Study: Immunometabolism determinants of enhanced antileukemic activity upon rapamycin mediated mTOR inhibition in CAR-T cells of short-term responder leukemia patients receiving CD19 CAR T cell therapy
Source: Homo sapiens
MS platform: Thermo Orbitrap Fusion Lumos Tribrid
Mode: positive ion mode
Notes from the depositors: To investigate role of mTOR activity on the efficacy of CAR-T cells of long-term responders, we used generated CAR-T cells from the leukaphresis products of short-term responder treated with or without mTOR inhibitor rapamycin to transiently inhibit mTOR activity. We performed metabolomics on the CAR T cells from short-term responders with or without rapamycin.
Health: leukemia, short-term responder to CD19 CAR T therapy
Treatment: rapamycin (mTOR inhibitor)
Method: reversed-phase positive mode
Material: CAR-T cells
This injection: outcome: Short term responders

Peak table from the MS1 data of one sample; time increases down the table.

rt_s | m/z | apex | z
239 | 135.9454 | 1.4e6 | -
239 | 138.9860 | 5.0e5 | -
239 | 140.9820 | 4.0e5 | -
241 | 113.0597 | 2.9e5 | -
241 | 163.9403 | 1.3e6 | -
241 | 137.1325 | 6.2e5 | -
242 | 125.9862 | 8.7e5 | 1
242 | 135.9453 | 1.5e6 | -
242 | 102.9702 | 3.8e5 | -
242 | 113.0597 | 3.4e5 | -
243 | 110.0087 | 4.2e5 | -
244 | 137.1324 | 6.1e5 | -
244 | 128.0192 | 6.2e5 | -
245 | 125.9862 | 9.6e5 | -
245 | 140.9821 | 4.3e5 | -
246 | 137.1325 | 5.8e5 | -
246 | 186.9811 | 2.9e5 | -
247 | 128.0192 | 5.9e5 | -
248 | 125.9862 | 8.5e5 | -
248 | 184.9856 | 6.2e5 | -
248 | 102.9703 | 4.3e5 | -
249 | 135.9454 | 1.7e6 | -
249 | 137.1325 | 6.8e5 | -
251 | 125.9862 | 9.4e5 | -
252 | 128.0192 | 5.8e5 | -
252 | 123.0804 | 4.7e5 | -
252 | 135.9453 | 1.7e6 | -
254 | 113.9637 | 1.7e6 | -
254 | 137.1324 | 6.4e5 | -
254 | 102.9703 | 5.3e5 | -
258 | 113.9637 | 1.6e6 | -
258 | 102.9702 | 5.1e5 | -
260 | 118.0862 | 1.6e6 | -
260 | 107.9504 | 4.4e5 | -
261 | 113.9637 | 1.6e6 | -
261 | 137.1325 | 7.0e5 | -
261 | 140.9821 | 3.4e5 | -
261 | 143.9968 | 3.1e5 | -
262 | 102.9703 | 5.8e5 | -
263 | 125.9862 | 9.2e5 | -
